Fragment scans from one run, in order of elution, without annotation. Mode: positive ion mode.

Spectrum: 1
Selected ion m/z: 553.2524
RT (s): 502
MZ  intensity
553.2536  999
551.3571  140
407.1833  44
340.8632  41
173.0768  40
531.3707  38
285.1085  37
506.6749  36
420.1907  36
399.2108  34
551.6411  34
226.9510  32
510.0000  29
535.2913  29
227.9536  29
277.9126  28
419.1739  27
485.2111  27

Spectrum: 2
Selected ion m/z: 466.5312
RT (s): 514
MZ  intensity
466.5335  999
463.2693  118
259.9447  57
214.2504  53
355.8145  53
107.9674  50
464.3125  50
464.2675  48
362.9301  47
400.8189  47
463.3545  47
315.1158  46
427.0585  45
395.2085  41
422.8287  41
423.8237  41
460.0994  37

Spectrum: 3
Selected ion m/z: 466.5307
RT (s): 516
MZ  intensity
466.5317  999
242.2775  99
463.2813  50
464.7774  49
373.2044  44
464.9405  44
463.7861  44
464.8890  42
377.2253  41
158.9679  40
379.1217  39
398.9121  39
413.1645  39
464.2919  39
190.1599  38
449.8350  38
194.9375  37
410.7569  37

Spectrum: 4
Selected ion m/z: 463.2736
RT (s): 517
MZ  intensity
327.8724  999
378.1884  999
411.4550  999
461.3824  999
450.8148  981
460.3426  745
407.2110  726
262.9210  708
445.9515  708
133.1025  690
259.0948  690
394.2062  654
393.2128  563

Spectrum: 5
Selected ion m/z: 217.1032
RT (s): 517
MZ  intensity
217.1041  999
215.0861  105
195.8919  102
136.0578  88
201.1185  86
215.1242  81
173.0532  77
129.9823  70
123.0433  69
174.1230  66
185.1274  66
182.9593  58

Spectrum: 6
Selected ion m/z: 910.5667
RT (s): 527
MZ  intensity
640.3766  999
555.3230  367
641.3787  319
271.1982  273
768.4753  236
910.5767  214
527.3335  202
767.4802  198
264.1207  130
642.3758  116
179.0741  104
226.9516  99
535.2960  98
643.4097  98
537.3088  90
556.3331  86
135.0783  85
123.1139  82

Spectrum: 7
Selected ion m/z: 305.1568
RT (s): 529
MZ  intensity
305.1575  999
303.1064  140
182.8975  134
244.1451  106
238.9073  100
197.0777  98
111.1169  95
239.2564  93
128.9475  89
260.2368  74
177.0478  72
196.9771  70
265.8694  70
270.8905  68

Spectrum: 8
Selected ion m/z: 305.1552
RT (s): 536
MZ  intensity
305.1584  999
149.0229  93
279.9140  85
139.0741  79
298.7268  69
303.2674  67
267.2151  65
220.9061  64
283.2135  61
303.1112  60
172.1019  57
232.8843  49
302.1766  49
303.1772  47

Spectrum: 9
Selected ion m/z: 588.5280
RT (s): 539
MZ  intensity
588.5306  999
173.0766  132
264.2679  120
574.5457  81
555.5645  78
531.1269  69
543.7921  69
239.0961  62
573.5110  59
191.1794  57
329.2251  57
505.4162  57
586.0218  57
496.9153  56
586.3591  56
246.8547  54
362.9334  54
266.9151  53

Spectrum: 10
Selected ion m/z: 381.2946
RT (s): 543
MZ  intensity
381.2974  999
109.0997  142
239.2313  97
303.0483  62
371.9445  59
379.3273  59
107.9653  52
287.1282  52
305.2489  52
379.2420  52
286.2588  51
161.0980  47
320.1987  47
321.2751  45
379.2033  41
287.0979  40
315.0945  40

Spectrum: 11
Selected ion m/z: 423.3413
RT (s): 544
MZ  intensity
423.3443  999
421.2276  101
218.9189  57
421.2637  49
239.1422  36
350.2423  36
420.2702  36
236.1203  35
317.9517  35
175.1302  34
158.9779  32
216.9240  32
207.0463  31
339.1391  29
360.2200  28
386.3012  28
363.1989  28
220.9470  24

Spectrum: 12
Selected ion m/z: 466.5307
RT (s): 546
MZ  intensity
466.5335  999
463.7810  144
341.8608  78
242.2769  70
311.1537  65
383.1863  63
215.2536  62
284.2958  60
129.9846  59
226.9510  59
464.2958  59
362.9148  57
327.8943  56
312.0496  54
175.9557  53
283.1712  53
463.2847  44

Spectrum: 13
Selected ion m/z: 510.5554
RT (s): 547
MZ  intensity
508.5782  999
510.5602  767
507.8049  180
254.2848  137
507.3301  126
441.3040  119
375.1372  104
136.1136  100
284.3301  97
475.7834  97
377.9758  93
491.5488  93
289.1282  91
382.8474  91
449.8099  91
422.8040  89
282.3136  87
508.3185  87

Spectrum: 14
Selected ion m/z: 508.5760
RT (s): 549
MZ  intensity
508.5832  999
242.2921  112
297.1769  91
492.5555  90
465.8126  85
144.0726  83
258.2852  79
506.2808  76
271.0739  74
288.9355  74
437.2403  74
257.2627  73
272.7871  71
494.2841  71
484.2602  69
369.1863  68
373.2317  68
254.2834  66

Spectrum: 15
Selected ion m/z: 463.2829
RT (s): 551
MZ  intensity
393.2146  999
394.2239  639
211.2227  627
384.1922  627
415.1942  604
460.7961  604
199.0158  581
307.8765  500
309.9088  500
379.1609  500
461.3531  500
463.2818  500
123.9436  488
443.2368  488
242.8966  476
320.3271  476
128.0338  464
343.0283  441

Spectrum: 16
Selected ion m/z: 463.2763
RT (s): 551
MZ  intensity
463.2774  999
430.3051  612
380.8481  591
397.6848  580
191.0694  526
232.9778  505
247.2144  483
271.0736  462
384.0162  462
385.2458  462
460.9922  441
399.8109  430
452.2950  397
262.9146  387
239.1207  376
394.1998  376
393.2036  344

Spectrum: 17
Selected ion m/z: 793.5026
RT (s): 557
MZ  intensity
793.5001  999
509.2687  396
495.2936  172
321.1966  147
525.2975  135
588.5275  128
362.9280  123
432.9640  95
146.1006  89
751.7975  89
510.2758  88
511.3037  84
344.9253  82
374.2663  82
216.1827  79
553.3949  79
226.9570  77
301.1767  77

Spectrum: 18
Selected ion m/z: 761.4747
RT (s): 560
MZ  intensity
761.4797  999
226.9503  155
493.2798  150
509.2752  137
494.2730  122
495.2844  102
309.2433  92
474.9502  86
511.2847  78
420.8950  74
288.9256  71
487.9591  67
692.8591  67
235.2069  64
421.9164  64
496.2924  64
293.2103  63
447.9293  63

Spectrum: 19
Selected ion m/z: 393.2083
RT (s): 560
MZ  intensity
393.2103  999
228.2661  126
129.9891  110
336.9000  108
391.2125  108
226.9570  102
301.0940  102
170.0580  100
305.9099  97
390.3174  93
353.7263  91
135.1124  83
382.7306  83
390.1812  83
238.2292  81
334.2463  81
383.3655  81
325.3010  79

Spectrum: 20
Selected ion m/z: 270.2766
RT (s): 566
MZ  intensity
270.2780  999
268.2593  98
176.9772  74
87.9355  72
158.9803  72
109.0992  69
158.9577  67
245.9859  67
166.0689  61
268.1192  59
230.9466  56

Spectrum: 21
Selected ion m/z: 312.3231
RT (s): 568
MZ  intensity
312.3263  999
270.2788  96
142.9452  72
298.2730  66
235.0916  62
123.0989  61
239.8669  54
248.1956  53
143.8413  52
271.2706  49
310.3087  48

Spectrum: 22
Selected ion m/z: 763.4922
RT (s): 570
MZ  intensity
763.4927  999
495.2947  173
184.0920  90
174.0865  87
261.9122  83
292.2028  83
383.8572  82
581.2727  82
509.2698  80
452.5246  79
651.8127  79
695.8022  79
132.9857  77
226.9477  74
255.2367  72
288.9268  72
511.2936  71
158.9597  69

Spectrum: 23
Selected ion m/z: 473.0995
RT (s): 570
MZ  intensity
471.1012  999
473.1025  568
116.0511  254
172.1179  236
471.2546  160
471.3102  127
200.9541  123
441.2618  109
151.0985  100
470.2522  100
227.0772  98
431.1717  94
232.0524  88
167.0095  86
268.0256  86
433.2239  86
359.8885  84
184.8922  80

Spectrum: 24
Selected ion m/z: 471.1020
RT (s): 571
MZ  intensity
471.1043  999
172.1151  320
469.2896  97
116.0530  97
469.5252  80
468.5307  60
226.9540  54
270.0178  53
395.1588  44
397.1716  41
265.9636  40
173.1193  38
369.9821  37
469.1862  34
441.2530  32
147.1152  31
303.0762  31
319.1918  31

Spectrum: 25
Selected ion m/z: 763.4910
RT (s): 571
MZ  intensity
763.4972  999
495.2896  172
509.2652  129
288.9186  107
761.4653  91
291.1924  86
226.9516  71
496.2917  60
511.2829  58
175.9426  49
509.3395  48
190.0805  46
243.1200  44
243.9399  44
423.2257  43
510.2648  43
292.1923  41
238.2293  40

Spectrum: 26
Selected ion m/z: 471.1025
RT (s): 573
MZ  intensity
471.1044  999
172.1153  350
469.2921  161
116.0524  127
268.0290  67
288.0334  49
468.5135  43
286.0334  39
425.1525  35
373.3395  32
135.0038  29
174.1127  29
395.1540  29
243.0890  28
386.9945  28
254.2835  27
141.1044  27
208.0760  27

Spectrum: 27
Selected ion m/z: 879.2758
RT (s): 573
MZ  intensity
471.1060  999
473.1026  550
472.1038  260
474.1024  127
172.1172  111
475.0974  66
226.9502  55
269.0365  44
268.0267  39
474.3955  34
664.4283  33
343.2386  32
563.9044  32
221.9717  31
537.9055  31
128.1397  31
116.0546  30
173.1214  30

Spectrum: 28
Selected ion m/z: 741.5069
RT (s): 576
MZ  intensity
561.4501  999
325.2398  430
562.4515  423
311.2551  366
326.2402  150
579.4547  150
251.2005  134
226.9532  119
404.9056  113
279.1916  108
738.4903  105
197.1560  101
257.0681  98
327.2353  98
123.1163  96
219.2256  89
310.9118  88
109.1016  86

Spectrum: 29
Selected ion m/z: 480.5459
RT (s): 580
MZ  intensity
480.5468  999
160.9716  45
284.3391  43
270.3139  42
442.3317  42
331.9318  40
256.2963  39
228.2659  38
226.9448  37
346.8833  36
399.2142  35
423.2457  35
262.9048  33
405.1933  32
133.9630  31
437.2397  31
477.3437  31
441.3029  27

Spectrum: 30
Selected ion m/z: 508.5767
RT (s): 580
MZ  intensity
508.5772  999
289.8797  75
215.0928  74
298.9908  72
506.5734  69
254.1498  68
142.0680  65
306.9061  64
371.1617  61
303.8975  60
285.9220  56
367.3144  56
422.2309  56
133.0658  54
325.1643  54
342.1512  52
424.1469  52
505.3099  52

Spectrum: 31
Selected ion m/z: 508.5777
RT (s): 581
MZ  intensity
508.5797  999
492.5489  67
256.2652  59
327.2096  56
226.9808  53
282.3225  53
258.3073  49
306.8873  49
372.1747  49
254.2901  48
220.9318  47
283.3165  47
316.7888  47
184.8891  46
465.8206  46
284.2989  45
423.7864  45
455.7937  45

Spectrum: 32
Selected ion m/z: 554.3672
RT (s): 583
MZ  intensity
554.3682  999
552.3550  200
543.8805  135
552.3942  135
551.3514  128
552.2186  87
550.6304  83
551.8918  80
551.8465  61
255.2934  56
373.2043  56
465.2709  56
508.5711  56
250.2497  55
177.1153  52
399.9582  52
166.0871  51
507.7815  50

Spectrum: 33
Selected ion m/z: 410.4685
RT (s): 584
MZ  intensity
410.4686  999
323.2221  111
133.9858  107
172.1068  96
349.0183  88
243.0547  82
369.9552  82
408.2039  80
390.2861  77
250.1743  73

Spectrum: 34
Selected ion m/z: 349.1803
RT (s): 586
MZ  intensity
349.1835  999
347.1310  152
160.0592  104
177.0083  96
346.1247  91
161.0958  87
347.1660  81
317.2077  74
160.1322  68
225.0007  65
347.2559  61
347.2198  48

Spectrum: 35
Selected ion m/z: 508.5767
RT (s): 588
MZ  intensity
508.5802  999
500.8630  99
505.3583  66
254.2825  64
499.8613  61
133.0865  55
229.1148  55
373.2241  55
336.2610  54
259.1173  53
131.0705  51
337.2653  50
492.5446  50
506.5565  50
97.1006  48
123.1118  48
254.1436  48
438.2398  48

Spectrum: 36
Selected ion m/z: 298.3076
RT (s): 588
MZ  intensity
298.3094  999
283.1759  95
220.9999  65
162.9930  64
121.0995  63
257.2396  42

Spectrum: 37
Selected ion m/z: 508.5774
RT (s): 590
MZ  intensity
508.5786  999
177.1110  81
242.2762  70
499.3669  68
232.1217  67
492.5523  67
259.0753  63
181.0554  62
309.0259  62
254.2988  60
276.1497  59
456.3288  57
318.7860  55
471.1165  55
505.4159  55
373.7117  54
254.1402  53
394.8873  53

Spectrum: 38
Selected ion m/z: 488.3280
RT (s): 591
MZ  intensity
488.3298  999
485.2965  145
486.5049  141
232.1404  124
486.2920  119
210.1106  112
480.7585  104
380.2779  93
202.0851  91
299.1668  91
485.7887  90
477.8376  88
284.0342  84
481.2648  84
486.3780  82
282.9820  79
403.2812  79
430.9293  79

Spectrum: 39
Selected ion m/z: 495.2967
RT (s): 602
MZ  intensity
495.2963  999
226.9514  501
362.9308  183
492.5445  131
492.4005  113
456.1422  86
254.2800  85
294.9781  85
214.1511  79
463.2685  79
492.2282  77
291.9641  76
323.1577  76
493.5525  76
179.1086  72
366.7693  72
493.7749  72
449.1177  69

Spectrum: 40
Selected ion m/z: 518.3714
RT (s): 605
MZ  intensity
473.3162  999
305.1266  507
361.1947  411
451.3666  407
417.2591  338
418.2533  254
474.3176  250
515.3422  246
314.9732  211
306.1311  181
486.2880  181
282.9472  177
515.5410  177
167.0060  173
379.4228  165
404.9277  161
84.0707  158
270.2836  158

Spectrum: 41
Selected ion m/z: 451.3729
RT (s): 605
MZ  intensity
451.3755  999
413.2640  137
231.0763  55
393.3179  54
351.7103  49
380.9091  48
210.2165  47
322.3522  42
419.2373  42
172.1165  41
447.2792  41
336.8732  39
365.1538  39
393.1930  39
323.0887  37
449.2217  36
449.3483  36

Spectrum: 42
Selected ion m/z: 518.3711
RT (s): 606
MZ  intensity
451.3735  999
473.3159  832
361.1941  379
319.1443  273
452.3778  262
305.1265  245
306.1330  218
294.3246  177
270.3131  174
515.3971  160
347.1381  157
475.1133  157
518.3770  153
226.9467  150
397.7630  150
474.3191  150
515.7806  143
417.2564  140

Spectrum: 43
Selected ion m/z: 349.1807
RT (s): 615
MZ  intensity
349.1846  999
181.8653  58
163.0947  45
289.1316  42
347.2952  42
265.9602  38
347.1646  38
328.1141  36

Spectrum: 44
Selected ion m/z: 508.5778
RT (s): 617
MZ  intensity
508.5806  999
288.9230  108
492.5479  93
256.3026  69
437.2359  65
471.1193  63
254.2807  50
90.9775  45
373.8831  45
501.0992  45
213.1476  44
372.1748  42
129.9845  40
259.1141  40
300.8799  40
306.8121  40
448.5486  39
485.1319  39

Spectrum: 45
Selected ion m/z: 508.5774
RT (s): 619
MZ  intensity
508.5809  999
306.8991  71
506.2939  63
371.1628  53
506.5558  50
437.2279  47
499.3582  40
462.1379  39
166.0870  38
476.2952  38
283.3231  37
433.2329  37
453.8114  37
256.3070  36
254.2762  35
443.3008  35
499.8520  35
367.4135  34

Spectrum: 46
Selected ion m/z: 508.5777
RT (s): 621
MZ  intensity
508.5789  999
506.5678  55
254.2977  45
471.8031  38
200.1036  37
506.3755  36
226.9506  35
282.3073  35
506.3405  35
437.2364  31
438.2394  29
445.8000  29
449.7968  29
471.1117  29
231.0830  28
306.8925  27
443.7811  27
122.0980  27

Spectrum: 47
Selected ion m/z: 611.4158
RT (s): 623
MZ  intensity
270.9718  999
611.4241  999
200.9497  966
609.3386  727
266.9636  652
577.8738  640
608.6601  630
219.1366  576
592.5096  565
184.8870  554
227.9621  543
473.1164  543
173.0791  510
559.7187  510
609.3978  510
426.9178  500
542.8499  500
590.5443  500

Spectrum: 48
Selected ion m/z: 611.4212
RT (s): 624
MZ  intensity
611.4227  999
337.1226  248
446.9143  160
472.8955  160
435.8633  151
327.2203  148
609.3691  145
185.1327  142
270.0718  139
284.2641  139
165.0908  136
252.8722  130
310.3184  130
448.9024  130
330.2478  127
158.9679  124
270.9785  124
283.2677  124

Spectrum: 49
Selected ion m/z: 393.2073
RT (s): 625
MZ  intensity
393.2094  999
226.9508  75
351.1443  69
336.0784  62
391.1316  58
158.9679  57
243.1508  50
373.1890  48
130.1570  47
226.1121  42
239.0869  41
123.9390  40
145.0128  40
391.2339  39
182.0424  37
391.1923  35

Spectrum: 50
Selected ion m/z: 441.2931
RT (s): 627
MZ  intensity
441.2953  999
438.2346  238
439.2979  163
439.3313  141
371.1667  132
288.9181  124
306.8877  119
214.2559  104
111.0810  97
218.1097  91
158.9678  87
304.8940  87
226.9567  82
401.2925  82
381.1549  80
439.5065  80
372.1668  76
438.4952  76

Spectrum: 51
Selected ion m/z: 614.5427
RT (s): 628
MZ  intensity
614.5473  999
611.4237  248
611.9287  161
612.9273  99
612.3655  96
612.4311  94
226.9547  86
111.9998  85
600.5726  75
283.1192  74
611.3631  70
611.6389  70
402.3544  61
270.9743  57
444.8809  56
576.7991  56
243.1231  54
551.3234  54

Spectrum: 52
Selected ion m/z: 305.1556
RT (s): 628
MZ  intensity
305.1572  999
212.2363  57
232.9751  55
302.1207  54
303.1528  52
303.1871  48
163.9270  46
219.9889  46
143.8768  45
158.9631  45
260.8954  42
303.1082  38

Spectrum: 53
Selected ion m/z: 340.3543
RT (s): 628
MZ  intensity
340.3580  999
323.1724  54
187.0606  40
186.8946  37
240.2271  37
338.3559  37

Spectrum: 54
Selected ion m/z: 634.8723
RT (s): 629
MZ  intensity
226.9506  999
362.9258  551
158.9616  468
569.3045  388
227.9519  348
150.1262  221
632.4590  211
430.9148  201
300.9802  187
507.3248  180
288.9321  170
294.9340  167
530.5361  167
550.6553  164
217.0562  157
243.9399  150
244.1234  150
291.2372  150

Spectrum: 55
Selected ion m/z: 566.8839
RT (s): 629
MZ  intensity
362.9281  999
430.9131  648
226.9521  426
431.9172  205
294.9383  197
158.9634  179
498.9119  107
548.5444  101
305.1482  99
499.9061  97
520.5805  88
197.9783  84
499.0610  84
563.4009  84
546.5576  80
175.9557  78
230.0075  78
300.2624  75

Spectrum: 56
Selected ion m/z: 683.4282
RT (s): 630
MZ  intensity
683.4333  999
614.5510  372
615.5493  226
515.9003  171
311.2993  125
563.6017  119
566.8855  116
262.1119  112
260.0987  107
381.3769  105
650.3646  105
449.9156  103
679.4931  103
537.6929  100
253.8742  98
297.2762  98
423.1029  96
276.9843  94

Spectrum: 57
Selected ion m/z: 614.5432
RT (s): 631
MZ  intensity
614.5483  999
612.4167  222
611.4254  208
611.9300  123
158.9641  107
612.3598  79
202.0822  69
449.0843  68
276.2594  61
584.8811  58
349.1745  54
243.9430  53
610.9006  53
320.8630  51
612.9146  51
190.0146  50
299.2046  50
347.0171  50

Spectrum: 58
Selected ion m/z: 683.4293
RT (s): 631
MZ  intensity
683.4306  999
614.5454  452
226.9503  147
340.3578  134
615.5533  130
616.5443  123
613.3430  110
681.4978  105
681.5332  103
359.1144  97
618.6629  90
645.4304  88
339.1725  83
363.9127  83
476.9780  83
325.0929  81
336.9220  81
258.1764  79

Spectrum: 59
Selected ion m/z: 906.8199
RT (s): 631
MZ  intensity
226.9508  999
494.5633  440
903.5605  166
702.8588  137
495.5680  126
158.9656  120
362.9250  119
770.8627  94
904.5930  92
566.8983  91
498.9103  86
634.8749  86
311.9231  85
430.9055  77
498.8818  77
226.9840  74
404.9454  74
521.3949  74

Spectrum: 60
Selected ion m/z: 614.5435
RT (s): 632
MZ  intensity
614.5474  999
611.9222  203
611.4191  173
612.4256  157
612.9341  46
147.0717  44
308.8863  44
441.2913  44
159.9708  42
612.8823  42
610.8981  41
569.3139  39
122.0937  38
158.9604  38
258.1699  38
378.8351  38
582.4046  38
264.2685  37

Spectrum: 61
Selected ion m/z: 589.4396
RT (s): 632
MZ  intensity
589.4424  999
574.5559  566
264.2693  478
575.5598  145
525.2842  109
173.0757  97
282.2802  93
388.8585  83
556.5452  79
574.6258  77
573.3943  76
586.4799  68
199.0971  67
587.3402  67
158.9579  60
156.9494  57
135.0036  56
315.1933  54

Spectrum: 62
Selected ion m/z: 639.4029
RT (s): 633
MZ  intensity
639.4061  999
283.2644  158
311.2954  145
158.9623  133
202.0793  107
226.9519  107
361.1991  96
434.2778  96
110.0703  91
255.2330  89
232.1311  86
215.0813  84
222.1138  84
505.1167  84
197.0468  81
427.2845  81
441.3123  81
591.3144  79

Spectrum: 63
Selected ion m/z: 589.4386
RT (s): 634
MZ  intensity
589.4435  999
264.2689  546
574.5519  251
173.0786  150
265.2731  146
575.5619  99
282.2814  79
587.3369  65
184.8895  60
277.1238  57
201.9637  54
217.0945  54
172.0574  52
276.2036  52
464.3195  52
288.9156  50
252.2694  49
465.3124  49

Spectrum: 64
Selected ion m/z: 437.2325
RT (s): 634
MZ  intensity
437.2353  999
435.2473  123
434.2828  92
313.3241  75
321.8646  70
434.2206  70
435.2913  69
293.1733  61
254.8871  59
435.2041  59
299.9387  57
405.3827  56
371.1620  49
184.8829  48
320.8628  48
435.1272  45

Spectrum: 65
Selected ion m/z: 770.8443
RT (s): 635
MZ  intensity
226.9510  999
634.8691  492
430.9179  323
498.9066  269
362.9247  229
158.9603  223
566.8829  183
353.1807  177
133.0868  140
435.8479  140
735.8365  132
719.7608  129
713.7930  126
745.7380  126
442.2994  123
695.4718  120
243.9403  117
356.9044  117

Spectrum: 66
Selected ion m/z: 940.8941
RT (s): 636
MZ  intensity
522.5977  999
523.6016  366
566.8882  124
494.5656  104
265.9662  102
508.6128  96
597.8642  87
524.5978  86
297.0024  83
461.2455  83
508.5769  83
673.8968  78
158.9708  77
226.9520  77
523.6636  77
861.3632  75
345.2737  73
767.0519  70

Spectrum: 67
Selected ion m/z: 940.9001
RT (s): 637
MZ  intensity
522.5955  999
523.6004  605
226.9510  354
265.9590  174
441.2890  140
316.1623  114
442.3069  106
345.2323  104
329.2543  102
430.9105  97
614.5426  97
616.9363  97
308.8759  95
397.2288  95
525.6193  93
439.2650  89
524.6047  89
372.9355  87

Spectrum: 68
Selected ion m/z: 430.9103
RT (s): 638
MZ  intensity
226.9524  999
429.3187  192
397.2411  140
408.7072  123
184.8894  103
429.2758  90
314.8477  87
320.8516  77
226.9212  73
355.2181  73
391.3724  73
215.1254  69
210.0963  66
227.9502  66
362.9304  66
327.2030  65
223.0970  61
429.2372  61

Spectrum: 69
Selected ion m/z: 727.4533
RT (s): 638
MZ  intensity
727.4585  999
592.8188  264
226.9531  193
725.5922  170
686.4470  154
252.8746  122
441.2927  101
288.9211  98
196.1067  92
247.1617  89
218.9193  87
481.8727  83
685.5184  83
725.4990  83
592.9280  82
660.7963  80
309.1682  78
561.9686  78

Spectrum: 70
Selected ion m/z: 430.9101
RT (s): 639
MZ  intensity
226.9516  999
429.3175  269
158.9660  124
362.9250  88
311.2956  79
427.2865  78
320.8634  67
429.3725  59
177.1169  54
401.0028  54
429.1149  51
428.3024  50
242.9249  49
360.3683  49
221.1336  47
259.1115  46
429.1798  46
389.1748  45

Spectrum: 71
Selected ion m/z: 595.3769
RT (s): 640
MZ  intensity
595.3799  999
264.2681  413
575.5554  398
265.2705  315
574.5597  257
158.9623  188
593.3824  168
252.0481  132
173.0789  130
252.2706  130
592.5366  125
220.9501  118
479.2679  112
524.3663  112
430.9464  107
593.4326  107
544.5225  103
348.1940  101

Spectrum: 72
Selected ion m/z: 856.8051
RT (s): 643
MZ  intensity
441.2970  999
438.5034  394
442.2997  205
439.5051  179
226.9499  99
265.9563  41
315.1466  40
494.5647  34
440.5153  32
447.9087  31
719.8652  31
853.5818  30
583.8835  28
443.3031  27
243.9447  26
689.9553  25
291.2373  24
419.1619  23

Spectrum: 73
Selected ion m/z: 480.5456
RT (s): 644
MZ  intensity
441.2974  999
480.5505  687
442.3010  553
242.2893  147
477.3055  122
345.2144  75
474.3139  71
157.1218  67
443.3015  63
240.2614  60
309.3558  60
338.1474  53
477.3482  53
169.0735  51
338.2902  51
348.0602  51
445.9567  51
477.2161  51

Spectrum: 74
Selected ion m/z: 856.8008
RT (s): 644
MZ  intensity
441.2968  999
438.5031  542
442.3022  362
439.5067  209
443.3047  75
362.9245  67
854.5866  63
226.9512  58
430.9091  55
440.5042  52
158.9658  48
642.3204  45
327.8407  41
163.1585  39
441.1448  36
645.4060  36
414.8825  35
568.1095  35

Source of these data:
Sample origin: Cyanobacteria
MS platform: maXis
Preparation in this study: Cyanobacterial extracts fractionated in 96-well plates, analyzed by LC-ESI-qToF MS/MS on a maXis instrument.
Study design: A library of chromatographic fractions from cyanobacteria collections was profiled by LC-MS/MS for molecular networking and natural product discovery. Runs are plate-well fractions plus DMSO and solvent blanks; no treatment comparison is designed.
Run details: method: LC-ESI-qToF MS/MS, maXis
Dataset: Cyanobacteria
Repository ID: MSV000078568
